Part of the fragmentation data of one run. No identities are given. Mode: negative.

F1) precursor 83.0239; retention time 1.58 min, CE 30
| Peak | peak_mz | Abund |
| ---: | ---: | ---: |
| 1 | 66.9579 | 100 |
| 2 | 83.0238 | 51 |

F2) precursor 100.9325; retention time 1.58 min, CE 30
| Peak | peak_mz | Abund |
| ---: | ---: | ---: |
| 1 | 73.0282 | 1 |
| 2 | 100.9324 | 100 |

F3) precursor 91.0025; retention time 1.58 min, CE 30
| Peak | peak_mz | Abund |
| ---: | ---: | ---: |
| 1 | 63.7602 | 100 |

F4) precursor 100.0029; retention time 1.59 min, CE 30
| Peak | peak_mz | Abund |
| ---: | ---: | ---: |
| 1 | 64.9429 | 3 |
| 2 | 70.9823 | 2 |
| 3 | 72.9918 | 100 |
| 4 | 85.8917 | 2 |

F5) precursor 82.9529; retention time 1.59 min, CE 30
| Peak | peak_mz | Abund |
| ---: | ---: | ---: |
| 1 | 66.9579 | 7 |
| 2 | 82.9529 | 100 |

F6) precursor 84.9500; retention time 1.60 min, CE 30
| Peak | peak_mz | Abund |
| ---: | ---: | ---: |
| 1 | 52.9601 | 1 |
| 2 | 68.9550 | 7 |
| 3 | 84.9500 | 100 |

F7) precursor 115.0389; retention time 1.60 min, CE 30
| Peak | peak_mz | Abund |
| ---: | ---: | ---: |
| 1 | 71.0126 | 100 |

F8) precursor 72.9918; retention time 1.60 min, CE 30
| Peak | peak_mz | Abund |
| ---: | ---: | ---: |
| 1 | 69.8817 | 1 |
| 2 | 72.9919 | 100 |

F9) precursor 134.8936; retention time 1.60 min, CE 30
| Peak | peak_mz | Abund |
| ---: | ---: | ---: |
| 1 | 59.0560 | 1 |
| 2 | 99.9245 | 1 |
| 3 | 134.8937 | 100 |

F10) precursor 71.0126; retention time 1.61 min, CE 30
| Peak | peak_mz | Abund |
| ---: | ---: | ---: |
| 1 | 52.0533 | 1 |
| 2 | 53.0019 | 7 |
| 3 | 63.9311 | 1 |
| 4 | 68.9969 | 1 |
| 5 | 71.0126 | 100 |

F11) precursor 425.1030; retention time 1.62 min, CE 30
| Peak | peak_mz | Abund |
| ---: | ---: | ---: |
| 1 | 74.9898 | 18 |
| 2 | 160.0219 | 9 |
| 3 | 169.0401 | 84 |
| 4 | 176.0169 | 5 |
| 5 | 185.0175 | 100 |
| 6 | 186.0253 | 21 |
| 7 | 187.0328 | 12 |
| 8 | 217.0440 | 14 |
| 9 | 348.0790 | 10 |

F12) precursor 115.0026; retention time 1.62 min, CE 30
| Peak | peak_mz | Abund |
| ---: | ---: | ---: |
| 1 | 71.0126 | 100 |
| 2 | 115.0026 | 10 |

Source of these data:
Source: Arabidopsis thaliana
MS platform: Thermo Q Exactive HF hybrid Orbitrap
Method: HILIC amide, negative mode
Material: plant tissue
Title: Arabidopsis Nit1 knockout metabolomics
Repository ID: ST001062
